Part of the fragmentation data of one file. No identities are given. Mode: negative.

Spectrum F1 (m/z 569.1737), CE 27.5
59.0126 1.00 | 71.0128 0.03 | 73.0284 0.04 | 87.0076 0.03 | 96.9592 0.03 | 101.0235 0.05 | 113.0236 0.03 | 116.9277 0.11 | 143.0344 0.02 | 365.1095 0.03 | 383.1201 0.04 | 425.1309 0.30 | 426.1349 0.03 | 467.1411 0.08

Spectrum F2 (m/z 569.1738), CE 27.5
59.0127 1.00 | 71.0127 0.06 | 73.0285 0.02 | 83.0129 0.02 | 85.0286 0.03 | 87.0079 0.04 | 89.0234 0.04 | 101.0234 0.07 | 113.0236 0.06 | 161.0453 0.03 | 171.1024 0.05 | 323.0981 0.03 | 341.1091 0.06 | 365.1083 0.03 | 383.1205 0.15 | 425.1313 0.33 | 426.1337 0.03 | 467.1419 0.05

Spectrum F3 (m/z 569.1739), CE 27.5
59.0127 1.00 | 71.0127 0.07 | 73.0284 0.03 | 83.0130 0.02 | 87.0076 0.06 | 89.0233 0.05 | 96.9592 0.07 | 101.0234 0.07 | 113.0235 0.04 | 125.0236 0.03 | 171.1022 0.07 | 341.1103 0.03 | 365.1094 0.04 | 383.1198 0.05 | 397.1359 0.04 | 407.1208 0.04 | 425.1308 0.30 | 467.1420 0.09

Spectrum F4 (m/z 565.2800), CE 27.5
59.0126 0.84 | 61.9872 0.35 | 78.9578 0.30 | 127.1715 0.23 | 141.9941 0.20 | 269.0699 0.23 | 293.2119 0.66 | 303.8557 0.25 | 410.7762 0.22 | 565.2817 1.00

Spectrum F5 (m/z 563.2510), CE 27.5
59.0126 0.20 | 71.0127 0.13 | 85.0284 0.11 | 101.0235 0.11 | 134.0367 0.19 | 160.0161 0.54 | 171.1023 0.19 | 173.0454 0.18 | 175.0397 0.55 | 193.0503 0.23 | 211.1339 0.18 | 229.1447 0.11 | 235.0613 0.28 | 253.0933 0.39 | 295.0828 0.12 | 327.2183 1.00 | 328.2217 0.10 | 563.2504 0.49

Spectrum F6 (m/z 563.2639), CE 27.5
59.0126 0.93 | 61.9870 0.60 | 71.0126 0.58 | 73.9224 0.29 | 88.0149 0.32 | 88.9867 0.41 | 93.0337 0.39 | 121.0281 0.29 | 173.0446 0.81 | 291.1974 1.00 | 345.1380 0.59 | 419.2668 0.27 | 563.2603 1.00

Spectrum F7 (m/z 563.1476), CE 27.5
58.0048 0.04 | 59.0126 0.80 | 60.9920 0.10 | 71.0126 0.23 | 72.9920 0.62 | 75.0076 0.08 | 87.0078 0.04 | 89.0233 1.00 | 99.0077 0.05 | 105.0184 0.05 | 115.0029 0.18 | 117.0185 0.79 | 133.0135 0.72 | 135.0293 0.09 | 145.0135 0.35 | 149.0450 0.05 | 161.0086 0.15 | 221.0301 0.33

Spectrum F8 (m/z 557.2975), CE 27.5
55.0177 0.04 | 59.0126 0.15 | 69.0334 1.00 | 71.0127 0.05 | 85.0284 0.03 | 95.0129 0.03 | 97.0285 0.19 | 99.0078 0.25 | 101.0235 0.05 | 113.0237 0.03 | 141.0186 0.06 | 185.0088 0.96 | 186.0125 0.03 | 317.2135 0.07 | 335.2232 0.14 | 371.2444 0.17 | 497.2767 0.81 | 498.2803 0.13

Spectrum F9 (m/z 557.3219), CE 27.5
59.0127 0.02 | 61.9872 1.00 | 255.2335 0.04 | 256.2365 0.04 | 257.2395 0.02 | 483.3195 0.06

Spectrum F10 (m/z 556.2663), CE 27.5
78.9580 0.20 | 140.0111 0.04 | 152.9952 0.02 | 196.0380 0.05 | 214.0484 0.03 | 277.2179 1.00 | 278.2212 0.11 | 474.2635 0.42 | 475.2661 0.06 | 556.2594 0.02

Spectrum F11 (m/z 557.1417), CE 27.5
80.9641 0.23 | 82.9599 0.08 | 94.9799 0.05 | 164.9860 0.04 | 225.0077 0.04 | 243.0816 0.04 | 258.0692 0.10 | 285.0559 0.04 | 473.1548 0.04 | 485.1556 0.08 | 500.1431 0.08 | 501.1502 0.15 | 513.1511 0.06 | 529.1452 0.21 | 530.1480 0.04 | 538.1213 0.06 | 539.1287 0.04 | 557.1409 1.00

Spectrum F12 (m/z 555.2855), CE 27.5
71.0127 0.06 | 78.9849 0.05 | 79.9562 0.09 | 80.9641 0.60 | 94.9799 0.14 | 101.0234 0.03 | 106.9798 0.03 | 122.9750 0.05 | 125.0238 0.03 | 134.9750 0.05 | 148.9908 0.06 | 152.9858 0.07 | 164.9859 0.10 | 206.9969 0.03 | 225.0075 0.17 | 255.2332 0.03 | 299.0446 0.03 | 555.2853 1.00

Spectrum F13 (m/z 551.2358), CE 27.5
59.0126 0.93 | 69.0335 0.10 | 71.0127 0.96 | 73.0283 0.14 | 85.0284 0.22 | 87.0077 0.10 | 89.0234 1.00 | 101.0235 0.71 | 113.0236 0.41 | 119.0342 0.51 | 125.0237 0.41 | 131.0343 0.12 | 143.0344 0.14 | 161.0452 0.19 | 167.1073 0.44 | 179.0559 0.61 | 221.0664 0.28 | 323.0990 0.75

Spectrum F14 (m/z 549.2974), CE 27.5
78.9579 0.03 | 79.9563 0.02 | 96.9592 1.00

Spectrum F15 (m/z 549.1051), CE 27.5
121.0287 1.00 | 122.0322 0.03 | 165.0188 0.54 | 166.0223 0.02 | 181.0658 0.03 | 197.0607 0.02 | 417.0993 0.02 | 549.1050 0.35

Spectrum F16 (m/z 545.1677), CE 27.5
59.0126 0.08 | 68.9970 0.07 | 71.0127 0.07 | 97.0285 0.05 | 99.0078 0.16 | 101.0235 0.07 | 132.0210 0.26 | 134.0366 0.28 | 160.0160 0.99 | 173.0452 0.13 | 175.0396 1.00 | 193.0503 0.42 | 253.0932 0.27 | 291.1972 0.37 | 309.2077 0.88 | 445.1512 0.43 | 513.1414 0.14 | 545.1678 0.19

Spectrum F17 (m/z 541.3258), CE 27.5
59.0126 0.02 | 60.9919 0.13 | 88.0030 0.04 | 88.9870 1.00 | 89.0234 0.07 | 449.3140 0.03 | 465.3088 0.02

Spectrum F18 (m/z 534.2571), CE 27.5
61.9872 1.00

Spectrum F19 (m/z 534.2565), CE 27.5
61.9871 1.00

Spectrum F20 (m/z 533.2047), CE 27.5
59.0126 1.00 | 61.9872 0.10 | 71.0127 0.35 | 73.0284 0.07 | 85.0284 0.12 | 89.0234 0.33 | 101.0235 0.24 | 113.0236 0.17 | 119.0343 0.14 | 135.0446 0.05 | 143.0349 0.05 | 145.0656 0.05 | 161.0452 0.17 | 171.0810 0.15 | 179.0560 0.11 | 311.1295 0.61 | 312.1319 0.07 | 473.1824 0.16

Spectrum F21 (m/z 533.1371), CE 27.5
57.0334 0.06 | 59.0127 0.04 | 71.0128 0.05 | 85.0284 0.12 | 87.0077 0.20 | 89.0236 0.02 | 93.0337 0.03 | 101.0234 0.04 | 111.0077 0.02 | 127.0394 0.02 | 129.0187 0.10 | 147.0292 0.07 | 173.0450 0.02 | 191.0199 0.12 | 191.0558 1.00 | 192.0589 0.04

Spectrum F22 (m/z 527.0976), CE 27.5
59.0127 0.09 | 61.9872 0.10 | 71.0127 0.08 | 108.0209 0.13 | 123.0445 0.12 | 135.0445 1.00 | 167.0345 0.13 | 173.0453 0.06 | 179.0347 0.55 | 215.0350 0.09 | 305.0464 0.05 | 311.0779 0.20 | 319.0626 0.07 | 321.0774 0.07 | 447.1308 0.07 | 483.1307 0.42 | 484.1347 0.07 | 491.1204 0.20

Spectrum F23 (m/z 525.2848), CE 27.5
59.0124 0.82 | 99.0073 0.53 | 187.8668 0.53 | 210.8472 0.55 | 525.2841 1.00

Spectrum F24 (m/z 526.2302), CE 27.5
55.0177 0.03 | 59.0126 0.04 | 61.9872 0.04 | 69.0334 1.00 | 70.0367 0.02 | 71.0127 0.03 | 72.9920 0.02 | 83.0491 0.04 | 95.0128 0.02 | 97.0285 0.21 | 99.0078 0.26 | 141.0186 0.07 | 185.0089 0.83 | 186.0125 0.03 | 211.1340 0.02 | 526.2308 0.14

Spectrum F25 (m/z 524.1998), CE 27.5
61.9872 1.00

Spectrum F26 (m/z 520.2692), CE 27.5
78.9580 0.64 | 96.9686 0.05 | 152.9953 1.00 | 153.9988 0.02 | 171.0063 0.03 | 279.2338 0.02 | 433.2371 0.43 | 434.2404 0.06 | 520.2693 0.08

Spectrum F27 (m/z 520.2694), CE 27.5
78.9579 0.44 | 96.9687 0.06 | 152.9953 1.00 | 153.9987 0.02 | 171.0061 0.04 | 433.2368 0.23 | 434.2407 0.04 | 520.2689 0.06

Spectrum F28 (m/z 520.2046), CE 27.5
59.0126 0.62 | 61.9872 1.00 | 71.0128 0.08 | 73.0284 0.03 | 78.9579 0.02 | 85.0285 0.04 | 101.0236 0.05 | 113.0233 0.04 | 173.0452 0.04 | 353.2000 0.03 | 371.2078 0.04 | 413.2189 0.08

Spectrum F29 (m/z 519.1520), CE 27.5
59.0126 0.56 | 71.0127 0.49 | 75.0076 0.35 | 85.0284 0.50 | 87.0077 0.16 | 89.0233 0.13 | 91.0543 0.13 | 95.0128 0.11 | 99.0078 0.22 | 113.0236 0.65 | 123.0444 0.15 | 133.0289 0.19 | 135.0445 0.13 | 249.0619 0.42 | 267.0726 1.00 | 385.1149 1.00 | 401.1096 0.85 | 519.1519 0.95

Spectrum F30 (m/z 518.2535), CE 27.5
78.9579 0.62 | 96.9686 0.05 | 152.9953 1.00 | 171.0064 0.03 | 431.2213 0.49 | 432.2249 0.06 | 518.2520 0.06

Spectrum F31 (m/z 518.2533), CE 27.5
78.9579 0.44 | 96.9686 0.06 | 152.9952 1.00 | 171.0059 0.04 | 431.2209 0.22 | 432.2241 0.03 | 518.2533 0.05

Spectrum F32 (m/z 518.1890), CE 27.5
59.0126 0.51 | 61.9872 1.00 | 71.0127 0.14 | 73.0283 0.11 | 83.0127 0.04 | 85.0286 0.03 | 89.0234 0.05 | 101.0235 0.15 | 113.0236 0.08 | 119.0342 0.03 | 137.0967 0.03 | 143.0342 0.03 | 149.0450 0.05 | 161.0449 0.07 | 221.0668 0.02

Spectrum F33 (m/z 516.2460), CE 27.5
61.9872 1.00

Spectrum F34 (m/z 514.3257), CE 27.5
61.9872 1.00

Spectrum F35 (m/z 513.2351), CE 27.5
57.0334 0.77 | 59.0126 1.00 | 71.0127 0.32 | 73.0284 0.18 | 83.0127 0.06 | 85.0284 0.08 | 89.0234 0.21 | 99.0442 0.90 | 101.0235 0.44 | 113.0236 0.18 | 119.0342 0.09 | 123.0445 0.06 | 125.0237 0.41 | 137.0965 0.08 | 143.0343 0.07 | 161.0451 0.16 | 179.0557 0.08 | 513.2324 0.07

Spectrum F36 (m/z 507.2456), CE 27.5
57.0333 0.06 | 59.0126 1.00 | 71.0127 0.25 | 73.0283 0.23 | 83.0126 0.06 | 85.0284 0.06 | 89.0235 0.07 | 101.0234 0.26 | 113.0236 0.15 | 125.0964 0.28 | 149.0449 0.05 | 149.0964 0.06 | 161.0452 0.10 | 167.1072 0.14 | 225.1497 0.17 | 345.1555 0.06 | 387.2034 0.23 | 447.2241 0.25

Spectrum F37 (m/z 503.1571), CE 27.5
59.0127 0.16 | 71.0127 0.17 | 72.9921 0.04 | 75.0077 0.15 | 85.0284 0.20 | 87.0077 0.06 | 89.0233 0.05 | 91.0543 0.11 | 95.0128 0.05 | 99.0079 0.08 | 113.0236 0.32 | 117.0338 0.09 | 135.0446 0.09 | 249.0619 0.20 | 267.0727 0.74 | 385.1149 1.00 | 386.1180 0.10 | 503.1558 0.09

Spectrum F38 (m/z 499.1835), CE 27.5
59.0126 0.95 | 71.0127 0.46 | 75.0076 0.31 | 85.0285 0.57 | 87.0076 0.16 | 89.0234 0.17 | 91.0543 0.16 | 99.0077 0.25 | 113.0236 0.69 | 117.0337 0.14 | 131.0707 0.29 | 135.0447 0.15 | 173.0450 0.19 | 249.0621 0.36 | 267.0727 1.00 | 381.1410 0.90 | 385.1151 0.63 | 499.1833 0.79

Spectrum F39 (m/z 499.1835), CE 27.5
57.0334 0.06 | 59.0126 0.24 | 71.0127 0.23 | 75.0076 0.17 | 85.0284 0.32 | 85.0648 0.09 | 87.0076 0.09 | 89.0233 0.07 | 99.0078 0.13 | 113.0235 0.39 | 117.0337 0.06 | 131.0706 0.34 | 249.0620 0.23 | 267.0725 0.43 | 381.1409 1.00 | 382.1445 0.10 | 385.1147 0.12 | 499.1835 0.40

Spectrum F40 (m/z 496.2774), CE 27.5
59.0127 0.03 | 61.9872 1.00 | 225.2223 0.02 | 271.2287 0.05 | 433.2815 0.21 | 434.2848 0.03

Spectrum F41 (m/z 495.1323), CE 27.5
57.0334 0.02 | 59.0127 0.04 | 219.0815 0.63 | 220.0848 0.06 | 247.0767 0.72 | 248.0801 0.07 | 263.0718 1.00 | 264.0751 0.10 | 291.0669 0.78 | 292.0703 0.09

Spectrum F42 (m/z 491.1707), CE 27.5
59.0126 1.00 | 71.0127 0.19 | 73.0283 0.12 | 83.0128 0.04 | 85.0285 0.05 | 89.0233 0.07 | 101.0235 0.19 | 113.0236 0.10 | 119.0341 0.05 | 123.0440 0.05 | 153.0553 0.04 | 161.0448 0.08 | 167.1073 0.21 | 173.0452 0.04 | 175.0395 0.04 | 179.0558 0.04 | 221.0668 0.04 | 337.0930 0.04

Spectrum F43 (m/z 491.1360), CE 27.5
259.0768 0.22 | 260.0803 0.03 | 287.0719 1.00 | 288.0754 0.11

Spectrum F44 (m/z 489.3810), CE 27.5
59.0126 1.00

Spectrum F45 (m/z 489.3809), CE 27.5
59.0126 1.00 | 355.3223 0.02

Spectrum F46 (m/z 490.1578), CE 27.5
57.0334 0.23 | 59.0126 0.70 | 60.0160 0.03 | 61.9872 1.00 | 71.0127 0.12 | 73.0284 0.07 | 83.0128 0.03 | 89.0234 0.06 | 99.0442 0.26 | 101.0235 0.17 | 113.0236 0.07 | 119.0343 0.03 | 123.0444 0.04 | 125.0237 0.10 | 160.0157 0.03 | 161.0450 0.05 | 175.0397 0.05 | 427.1615 0.09

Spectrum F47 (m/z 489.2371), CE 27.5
59.0126 1.00 | 60.0160 0.02 | 71.0127 0.09 | 73.0284 0.03 | 85.0284 0.02 | 89.0234 0.04 | 101.0234 0.06 | 113.0235 0.04 | 225.1499 0.03 | 369.1926 0.13 | 387.2037 0.11 | 429.2136 0.15 | 445.1998 0.07

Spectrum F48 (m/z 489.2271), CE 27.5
59.0126 0.10 | 67.0176 0.05 | 71.0127 0.05 | 78.9580 0.18 | 93.0335 0.32 | 111.0444 0.05 | 134.0367 0.12 | 135.0446 0.15 | 137.0237 0.06 | 165.1279 0.06 | 173.0451 1.00 | 191.0563 0.05 | 197.0221 0.05 | 247.2070 0.04 | 291.1972 0.54 | 292.2005 0.08 | 315.1248 0.08 | 352.0806 0.08

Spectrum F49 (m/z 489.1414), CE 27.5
59.0126 0.12 | 71.0127 0.11 | 72.9919 0.04 | 75.0076 0.14 | 85.0284 0.15 | 87.0077 0.05 | 99.0077 0.08 | 113.0235 0.17 | 117.0337 0.06 | 121.0287 0.70 | 173.0451 0.04 | 231.0509 0.04 | 249.0618 0.36 | 291.0496 0.04 | 319.0442 0.09 | 371.0989 1.00 | 372.1020 0.10 | 489.1402 0.09

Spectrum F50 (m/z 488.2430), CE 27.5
59.0126 0.03 | 78.9579 0.08 | 140.0112 0.04 | 165.1280 0.22 | 173.0453 0.05 | 214.0482 0.05 | 247.2072 0.11 | 273.1864 0.05 | 291.1973 1.00 | 292.2007 0.12 | 315.1245 0.02 | 488.2424 0.23

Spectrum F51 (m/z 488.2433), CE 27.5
59.0126 0.05 | 78.9579 0.28 | 93.0335 0.03 | 134.0365 0.02 | 140.0113 0.09 | 152.9950 0.02 | 162.0320 0.03 | 165.1280 0.25 | 173.0452 0.12 | 196.0380 0.15 | 214.0490 0.04 | 247.2069 0.14 | 273.1862 0.06 | 291.1974 1.00 | 292.2007 0.10 | 315.1254 0.05 | 488.2432 0.60

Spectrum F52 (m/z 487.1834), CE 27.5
59.0126 1.00 | 69.0333 0.03 | 71.0127 0.21 | 73.0284 0.28 | 83.0127 0.09 | 85.0285 0.03 | 89.0234 0.06 | 101.0234 0.25 | 113.0235 0.05 | 119.0344 0.03 | 143.0347 0.02 | 149.0448 0.03 | 161.0452 0.08 | 173.0452 0.03 | 191.0557 0.11 | 401.1819 0.04 | 443.1930 0.39 | 444.1951 0.05

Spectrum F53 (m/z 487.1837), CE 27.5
59.0126 1.00 | 71.0127 0.30 | 73.0284 0.40 | 83.0128 0.11 | 85.0285 0.06 | 89.0235 0.09 | 101.0235 0.33 | 113.0236 0.09 | 119.0342 0.03 | 161.0451 0.08 | 173.0453 0.03 | 191.0559 0.09 | 205.1232 0.08 | 367.1758 0.03 | 401.1827 0.15 | 427.2000 0.03 | 443.1930 0.77 | 444.1970 0.09

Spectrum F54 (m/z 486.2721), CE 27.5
59.0127 0.03 | 71.0127 0.03 | 130.0867 1.00 | 131.0900 0.03 | 486.2720 0.65

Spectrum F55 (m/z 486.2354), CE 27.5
59.0127 1.00 | 71.0127 0.21 | 73.0283 0.09 | 78.9581 0.09 | 85.0285 0.10 | 89.0233 0.15 | 93.0335 0.07 | 96.9592 0.15 | 96.9685 0.11 | 98.0238 0.87 | 99.0190 0.10 | 101.0236 0.26 | 110.0239 0.05 | 113.0236 0.12 | 171.1027 0.09 | 173.0450 0.20 | 264.1609 0.07 | 443.1947 0.12

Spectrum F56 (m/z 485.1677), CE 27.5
59.0126 0.15 | 71.0127 0.14 | 72.9920 0.04 | 75.0076 0.19 | 85.0284 0.21 | 87.0077 0.07 | 89.0234 0.04 | 95.0128 0.05 | 99.0078 0.11 | 101.0598 1.00 | 113.0236 0.22 | 123.0444 0.10 | 133.0288 0.16 | 249.0618 0.14 | 333.1198 0.05 | 351.1302 0.83 | 352.1339 0.08 | 485.1673 0.66

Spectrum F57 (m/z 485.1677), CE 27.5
59.0126 0.15 | 71.0127 0.14 | 72.9920 0.05 | 75.0076 0.16 | 85.0284 0.19 | 87.0077 0.05 | 95.0129 0.04 | 99.0078 0.11 | 101.0599 0.51 | 107.0495 0.06 | 113.0236 0.19 | 123.0444 0.08 | 133.0289 0.16 | 151.0396 0.10 | 249.0616 0.04 | 351.1303 0.38 | 352.1339 0.04 | 485.1674 1.00

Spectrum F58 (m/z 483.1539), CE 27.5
78.9579 0.11 | 79.9563 0.02 | 96.9592 1.00 | 96.9684 0.22 | 98.0238 0.10

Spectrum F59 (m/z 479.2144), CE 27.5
59.0126 1.00 | 61.9873 0.12 | 71.0127 0.52 | 72.9920 0.22 | 73.0284 0.13 | 85.0284 0.19 | 89.0233 0.31 | 91.0026 0.37 | 101.0234 0.29 | 113.0234 0.19 | 151.0760 0.13 | 161.0450 0.14 | 171.1020 0.21 | 173.0452 0.14 | 179.0557 0.14 | 201.1129 0.21 | 225.1134 0.20 | 253.0933 0.12

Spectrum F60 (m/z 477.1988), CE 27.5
59.0126 0.15 | 69.0334 0.04 | 71.0127 0.07 | 71.0491 0.03 | 74.0236 0.04 | 85.0287 0.03 | 89.0235 0.04 | 101.0234 0.05 | 113.0234 0.03 | 153.1279 0.02 | 161.0965 0.03 | 173.0452 0.02 | 179.1072 0.06 | 197.1181 0.99 | 198.1215 0.07 | 241.1083 0.11 | 253.0932 0.04 | 477.1987 1.00

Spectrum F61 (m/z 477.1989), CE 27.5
57.0334 0.06 | 59.0126 0.42 | 71.0127 0.18 | 73.0283 0.05 | 85.0283 0.05 | 89.0234 0.15 | 96.9592 0.57 | 99.0443 0.04 | 101.0234 0.17 | 111.0443 0.04 | 113.0235 0.09 | 169.1229 0.44 | 171.1021 0.06 | 197.1181 0.69 | 223.0975 0.17 | 253.0935 0.12 | 459.1891 0.05 | 477.1993 1.00

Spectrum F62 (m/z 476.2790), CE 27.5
78.9579 1.00 | 96.9686 0.09 | 152.9953 0.19 | 171.0059 0.22 | 279.2332 0.02 | 476.2793 0.57

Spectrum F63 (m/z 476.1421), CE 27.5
57.0334 0.24 | 59.0126 0.38 | 61.9872 1.00 | 71.0127 0.11 | 73.0284 0.03 | 83.0127 0.02 | 85.0284 0.04 | 89.0235 0.02 | 99.0442 0.29 | 101.0235 0.14 | 113.0237 0.04 | 125.0237 0.11 | 161.0450 0.05 | 173.0453 0.04 | 269.1035 0.07 | 311.1146 0.04 | 413.1461 0.14 | 414.1509 0.02

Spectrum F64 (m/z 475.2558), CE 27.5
57.0334 0.04 | 59.0126 1.00 | 71.0127 0.02 | 99.0442 0.04 | 101.0233 0.03

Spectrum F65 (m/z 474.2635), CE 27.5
78.9579 1.00 | 96.9687 0.08 | 152.9953 0.16 | 171.0060 0.19 | 277.2182 0.04 | 474.2638 0.63

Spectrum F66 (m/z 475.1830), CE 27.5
59.0127 1.00 | 60.9919 0.09 | 71.0127 0.07 | 72.9920 0.06 | 73.0283 0.04 | 75.0075 0.04 | 85.0281 0.03 | 87.0078 0.15 | 88.0029 0.11 | 88.9870 0.77 | 89.0234 0.30 | 90.0187 0.06 | 93.0335 0.03 | 101.0232 0.06 | 113.0236 0.04 | 161.0449 0.04 | 173.0449 0.03 | 211.1333 0.03

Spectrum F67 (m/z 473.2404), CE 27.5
59.0126 1.00

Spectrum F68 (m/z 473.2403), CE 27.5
59.0127 1.00

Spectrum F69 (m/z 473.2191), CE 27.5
59.0127 1.00

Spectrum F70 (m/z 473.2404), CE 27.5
59.0126 1.00

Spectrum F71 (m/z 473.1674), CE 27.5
59.0127 0.81 | 69.0333 0.05 | 71.0127 0.21 | 73.0284 0.17 | 83.0128 0.06 | 89.0234 0.09 | 101.0234 0.19 | 113.0234 0.07 | 132.0207 0.10 | 134.0366 0.32 | 160.0161 0.72 | 163.1124 0.27 | 175.0397 0.93 | 193.0504 0.41 | 387.1670 0.07 | 429.1772 0.70 | 430.1797 0.10 | 473.1674 1.00

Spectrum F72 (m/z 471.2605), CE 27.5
59.0127 0.94 | 71.0128 0.76 | 78.9580 0.17 | 85.0283 0.05 | 89.0234 1.00 | 101.0235 0.31 | 101.0295 0.05 | 113.0236 0.21 | 119.0342 0.12 | 131.0347 0.06 | 143.0343 0.08 | 161.0446 0.10 | 165.1279 0.14 | 179.0559 0.28 | 247.2064 0.10 | 273.1860 0.05 | 291.1974 0.93 | 292.2013 0.10

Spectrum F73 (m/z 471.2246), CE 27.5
59.0126 1.00

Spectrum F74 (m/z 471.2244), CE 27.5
59.0126 0.24 | 68.9970 0.31 | 71.0127 0.10 | 73.0284 0.11 | 78.9580 0.02 | 85.0284 0.03 | 89.0234 0.07 | 99.0078 1.00 | 100.0110 0.02 | 101.0234 0.07 | 113.0236 0.05 | 119.0342 0.03 | 161.0449 0.05 | 166.0504 0.04 | 179.0559 0.03 | 471.2247 0.04

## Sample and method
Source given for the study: Musa balbisiana
Acquired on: Q Exactive
Project: Reference metabolome of Musa balbisiana, several tissues, redundant spectra removed
